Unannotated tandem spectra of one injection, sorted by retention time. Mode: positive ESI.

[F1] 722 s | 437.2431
127.1120:8 226.9509:4 252.8813:5 265.9591:7 304.8902:8 315.1010:6 320.8658:10 347.1725:5 371.1620:12 372.1618:5 381.1555:8 398.3802:6 434.2941:10 434.3326:6 434.8221:6 437.2383:100

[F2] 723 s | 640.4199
104.9851:15 119.0146:13 134.0181:16 136.1149:14 168.0686:13 183.0975:14 226.9546:15 288.1502:13 335.1849:14 350.9989:16 371.1582:15 419.2313:13 440.9610:17 462.9013:13 541.2263:15 570.3282:14 574.3564:13 595.5691:14 596.5506:15 611.4247:19 625.7249:14 634.8619:14 636.2084:17 637.4691:16 638.3449:18 638.3940:17 638.7043:20 640.4133:100

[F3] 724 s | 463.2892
148.8558:17 152.8328:16 158.9638:21 171.0641:18 173.0769:24 200.0959:24 226.9522:100 229.9661:27 242.2884:56 268.9659:20 284.8077:17 294.9451:22 325.0663:16 337.1691:17 381.0533:16 393.2097:26 398.0653:15 425.0858:16 428.7498:22 459.9757:22 460.2446:16 461.2382:23 461.2999:21 461.3298:17 461.4110:19

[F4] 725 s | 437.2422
58.9143:42 175.0664:33 184.9303:72 223.1590:36 233.1675:40 320.9372:29 373.2529:36 397.0675:46 399.3315:41 419.3817:42 422.9355:31 434.3340:33 434.3920:100 434.5165:33 435.3096:27 435.4256:39

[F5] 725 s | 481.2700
121.9922:26 161.0804:23 176.0634:27 214.1092:34 227.0020:26 239.1782:25 332.2701:36 371.2329:25 411.2527:25 411.8301:23 413.3665:51 441.3999:100 441.4732:32 442.4107:31 454.1218:24 459.0684:31 478.3342:24 478.3908:27 479.3515:38 479.3970:28 479.4402:23 479.6545:65

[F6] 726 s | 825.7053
60.8892:34 95.0912:33 122.1332:33 159.0026:32 219.2597:32 227.0045:100 238.2706:32 248.1915:32 281.9890:32 294.0651:32 297.1657:33 312.0049:31 330.3203:33 375.3434:31 431.0151:48 494.6815:44 549.6119:54 557.0025:56 571.6058:46 572.6011:40 611.5608:33 626.0187:33 694.9680:32 782.9197:34 821.6496:38 822.8018:34 823.7275:52 823.7930:54

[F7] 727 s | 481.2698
134.0651:82 140.1809:65 141.0448:86 176.0630:82 187.9741:57 203.0819:58 210.0997:60 227.0019:54 243.1747:68 243.9917:55 274.2283:88 343.2361:65 347.2563:69 353.2389:66 414.3538:58 441.3993:43 443.4612:69 446.8840:62 457.4526:69 478.5423:57 479.3878:100 479.4711:40

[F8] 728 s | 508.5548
122.0972:26 130.1222:25 166.1047:25 192.0058:32 227.1280:24 242.2799:22 243.2878:23 254.2849:34 256.2624:100 257.2641:38 265.9575:25 284.2937:44 285.2973:24 304.9000:22 304.9736:84 345.0931:25 352.2469:22 371.1575:23 373.2062:27 398.3341:23 437.2327:54 438.2380:31 440.1562:23 441.2891:37 457.0422:22 488.9294:24 506.4747:32 506.5544:53

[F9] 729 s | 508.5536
226.9499:69 242.2835:19 251.2153:21 256.2654:53 257.2711:24 265.9593:35 279.1927:19 284.2897:30 303.9759:19 330.2318:20 345.8599:21 352.7449:19 407.4112:20 408.0461:23 419.0873:22 423.1601:20 437.2316:55 441.2896:62 442.3078:20 443.3072:19 459.2060:19 472.2471:19 478.9878:28 505.2622:20 505.3134:34 505.7846:22 506.5269:100 506.5619:72

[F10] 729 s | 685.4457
129.9932:6 131.0801:6 136.1109:6 190.0177:7 226.2148:7 226.9527:23 257.0978:8 277.0759:6 331.1696:6 392.2612:6 428.2256:7 430.9178:7 447.8950:6 491.0544:7 507.1406:6 524.6159:7 537.9329:6 542.5310:6 566.8809:10 587.5172:6 614.3494:6 639.6396:7 682.0140:6 682.6877:8 683.4360:100 683.5408:6 683.5942:7 683.6320:7

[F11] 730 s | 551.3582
125.1068:9 128.9560:12 137.1415:10 174.9330:10 226.9527:17 238.1472:10 254.2819:12 271.1473:12 282.3179:9 310.3136:9 321.2166:9 411.1880:9 423.7326:10 451.5035:10 464.5114:12 479.2448:11 481.2607:18 483.2664:9 492.5456:18 508.4905:10 508.5422:86 509.3076:10 509.5441:42 511.5604:11 548.3691:10 548.5789:17 549.3395:9 551.3550:100

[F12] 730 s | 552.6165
129.9841:19 183.1400:17 220.2026:20 226.9581:19 227.9483:23 254.2824:33 284.2883:19 306.2460:20 349.1805:18 352.9097:18 370.0764:18 380.4512:18 417.9025:19 420.8819:18 441.7289:18 455.3134:18 481.2504:48 482.2586:20 487.4665:20 495.5543:20 506.3207:23 507.5664:20 508.5436:100 509.5499:42 510.5558:25 550.4777:18 550.5803:18 550.6221:61

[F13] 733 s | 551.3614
162.9368:10 167.0501:9 241.2589:11 254.2818:15 255.2942:14 256.2635:11 268.3030:9 280.9742:10 281.9324:10 283.1066:10 295.3383:11 313.1733:9 345.1969:10 350.8069:9 379.9925:9 464.4995:24 481.1104:10 481.2584:41 482.2684:16 492.5319:10 508.4536:10 508.5428:100 509.5451:66 532.5629:10 548.5696:15 549.3798:18 549.4824:10 551.3571:100

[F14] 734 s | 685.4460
199.0970:8 209.0444:9 216.7688:8 226.9470:10 250.1211:10 276.1177:8 277.0743:8 286.2259:11 345.1251:8 362.9200:7 363.9330:7 372.1649:8 379.9223:13 415.2162:8 430.9084:12 431.2618:8 447.9083:9 459.8760:8 528.8303:8 551.0740:7 597.3196:8 614.3328:12 625.1486:7 642.4091:12 681.4019:9 682.0826:8 683.4279:100 683.5056:21

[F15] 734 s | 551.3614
185.1353:9 254.2806:8 256.2644:8 268.3022:9 271.1793:9 282.2899:9 284.2973:11 304.9821:11 316.1810:9 340.3541:9 352.4038:10 398.0560:9 441.2968:8 469.2015:9 481.2636:20 485.2924:9 489.0571:9 508.5428:100 509.5483:45 509.6925:9 510.5356:14 513.3972:10 530.5733:9 533.3297:15 534.5508:13 549.3118:12 549.4633:9 549.4998:14

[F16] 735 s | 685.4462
121.0984:7 141.1223:10 150.1302:8 151.1072:7 158.9723:11 163.0279:8 205.1176:7 216.9297:9 226.9464:10 237.2165:7 242.1618:8 243.1198:8 243.1695:9 324.9463:7 340.3727:8 360.1683:9 378.8983:10 401.9297:12 430.9085:10 441.3547:10 467.2069:8 573.2983:8 681.5515:8 682.3623:10 683.3088:9 683.4298:100 683.5084:11 683.6054:9

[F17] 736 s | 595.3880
142.9654:31 158.9597:29 189.0852:36 200.1033:36 226.9516:100 230.9409:39 265.9636:30 268.2991:34 286.2928:35 296.3338:29 303.1285:35 304.1481:34 327.3113:34 333.1813:29 362.9237:34 379.1696:29 403.2582:33 430.9151:34 464.5178:36 485.2829:34 495.8623:32 497.2726:31 525.0148:41 525.2835:28 591.8837:33 592.3933:30 593.3668:31 593.4351:32

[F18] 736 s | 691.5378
122.0904:54 144.0048:58 158.9637:73 202.9683:59 216.9150:54 226.9208:58 257.0966:73 270.3143:56 309.2683:52 343.1322:69 362.9195:80 381.1331:58 420.8778:83 430.9181:58 457.3606:62 490.0780:75 495.5566:55 525.2839:56 565.2353:58 627.3740:54 634.8688:59 652.5620:56 678.9094:56 687.4459:51 688.4092:77 688.4795:76 689.2944:55 689.4221:100

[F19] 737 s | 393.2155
90.9727:59 158.9615:100 188.9844:72 226.9577:56 257.0750:61 265.9610:59 305.7476:59 325.1230:67 327.1105:63 390.2483:55 391.1968:44 391.2641:66

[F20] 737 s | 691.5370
125.1310:46 158.9651:41 163.1503:38 226.9497:100 227.0773:35 227.9569:37 265.9545:66 268.2998:45 309.2061:46 325.1588:35 362.9279:40 368.3052:37 379.9111:36 391.2245:38 430.2626:39 498.8952:39 525.2969:42 553.2726:38 562.5900:41 572.4756:46 589.2927:40 653.3255:40 654.3240:74 669.0991:41 687.4989:75 688.4845:67 688.5856:37 689.5137:58

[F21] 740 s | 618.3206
180.1958:7 184.8853:7 226.9474:14 299.0211:16 301.0124:15 315.0537:100 316.0597:33 317.0525:59 318.0544:20 333.0667:49 335.0672:24 431.9047:7 480.9199:7 491.2005:7 495.5593:7 521.2214:97 522.2275:22 522.3214:7 523.2185:31 524.2305:10 551.3469:8 562.2531:18 577.2793:68 578.2878:31 579.2110:7 579.2818:65 580.2809:19 615.5625:7

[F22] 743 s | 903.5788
158.9657:11 163.1457:9 226.9511:100 294.9451:8 362.9237:24 401.9426:10 409.2858:8 430.9162:17 498.9057:16 512.1599:9 547.2564:10 564.2437:11 565.2952:10 565.4088:8 566.8856:8 624.2492:13 625.2638:10 627.3000:8 634.8808:19 637.2968:9 702.8717:15 741.9124:9 765.5602:9 770.8488:17 771.4583:9 901.5498:23 901.6553:9 901.7048:11

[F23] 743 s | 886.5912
226.9492:62 227.0000:18 465.2327:22 466.5299:22 467.5413:17 503.2377:40 521.2489:35 531.2363:29 537.2454:65 538.2471:48 565.2433:46 566.2532:31 567.2892:56 568.3036:29 591.2565:68 592.2645:29 594.2802:27 609.2690:56 610.2773:66 611.2789:100 612.2888:60 613.2859:20 676.0175:17 793.8742:17 816.4874:23 870.5580:18 883.5980:29 884.6348:19

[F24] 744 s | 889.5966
226.9513:11 466.2302:11 503.2448:35 504.2498:10 521.2623:12 522.2608:11 537.2522:13 539.2665:10 549.2620:8 565.2439:36 566.2520:17 567.2934:25 568.2954:14 569.3114:7 591.2606:19 592.2616:10 609.2722:9 610.2743:24 611.2842:54 611.3448:10 612.2864:23 613.2875:9 819.5903:15 825.6899:18 869.5552:9 886.5811:11 887.5621:15 889.5857:100

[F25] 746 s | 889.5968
158.9629:18 226.9510:37 294.9392:33 362.9261:30 466.5338:18 493.2630:21 503.2430:52 531.2314:19 537.2465:46 539.2479:21 565.2446:68 566.2411:25 566.2847:24 567.2931:46 568.2955:22 591.2615:29 593.2644:22 609.2680:34 610.2800:46 611.2822:100 612.2839:43 825.6937:55 826.6916:31 869.5485:40 870.5624:28 871.5585:22 887.5696:84 887.7474:18

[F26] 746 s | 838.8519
158.9629:14 173.0743:7 226.8618:10 226.9508:100 242.9254:7 301.0232:7 327.2191:8 338.2735:9 362.9253:8 430.9142:22 432.9283:9 471.1967:7 495.4480:6 498.8953:8 499.9013:8 535.8069:7 537.9147:6 566.8881:25 634.8746:28 677.9274:7 702.8636:30 704.8954:7 770.8513:14 771.4790:22 818.5565:7 836.5638:8 836.6547:13 836.6996:9

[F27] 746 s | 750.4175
158.9665:6 226.9475:12 229.0885:4 353.9309:4 391.9026:4 451.2667:4 474.1650:4 521.2162:6 653.2718:4 684.4360:4 693.3447:6 695.3406:4 703.8157:4 704.3227:4 709.3783:100 709.5015:4 710.3819:52 711.3837:74 712.3804:29 713.3810:7 729.8934:4 745.8307:4 746.5264:5 746.8409:6 747.7130:5 747.7717:5 747.8572:8 748.8342:5

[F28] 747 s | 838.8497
158.9617:26 173.0772:11 179.1385:7 193.0036:6 226.9504:100 227.9552:6 265.9718:5 287.1472:5 294.9424:9 362.9273:15 364.9226:7 369.8857:6 430.9102:27 432.3060:7 498.9041:9 499.4128:6 503.8883:7 562.2900:6 566.8867:22 570.8503:6 634.8722:15 702.7404:6 702.8691:33 718.3854:6 769.4755:6 771.6688:7 779.4395:6 835.5770:7

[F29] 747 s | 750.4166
120.9897:2 158.9622:2 226.9483:5 307.2121:2 381.3259:2 388.8519:3 441.2931:3 613.3381:2 616.5131:2 631.4120:3 653.3126:2 683.4391:2 693.3408:8 694.3546:3 695.3386:3 696.3668:3 709.3806:100 710.3832:35 711.3788:47 712.3814:17 713.3876:5 746.4246:2 746.5121:3 746.8397:6 747.4908:2 747.5464:3 747.7155:2 747.8374:4

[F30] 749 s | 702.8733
114.0666:11 116.8488:11 129.9844:10 158.9643:48 169.0897:11 178.0959:10 226.9522:84 227.9574:11 271.0758:10 294.9319:14 298.9694:11 303.1166:11 352.9289:10 362.9280:55 425.3123:10 430.9126:100 431.9112:14 432.9354:12 480.5363:10 498.8984:31 566.8924:26 639.4899:10 685.4845:10 699.3843:10 699.4246:13 699.4800:12 699.6293:10 700.6581:11

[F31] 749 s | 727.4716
97.0353:20 126.0349:20 160.0517:16 197.9819:21 226.9527:32 252.8842:21 301.0860:18 365.8891:19 372.3243:24 420.7440:21 420.8869:16 432.9229:26 456.8413:16 460.3010:20 492.2955:17 509.5468:16 596.5499:18 654.4131:16 685.4332:100 685.9692:16 686.4484:37 687.4375:37 687.5234:21 688.4840:16 706.5920:17 724.4153:16 724.8386:18 725.5055:19

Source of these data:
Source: Cyanobacteria
Mass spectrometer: maXis
Preparation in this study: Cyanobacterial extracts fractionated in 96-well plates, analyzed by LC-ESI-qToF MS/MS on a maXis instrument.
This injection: method: LC-ESI-qToF MS/MS, maXis
Study: Cyanobacteria
Accession: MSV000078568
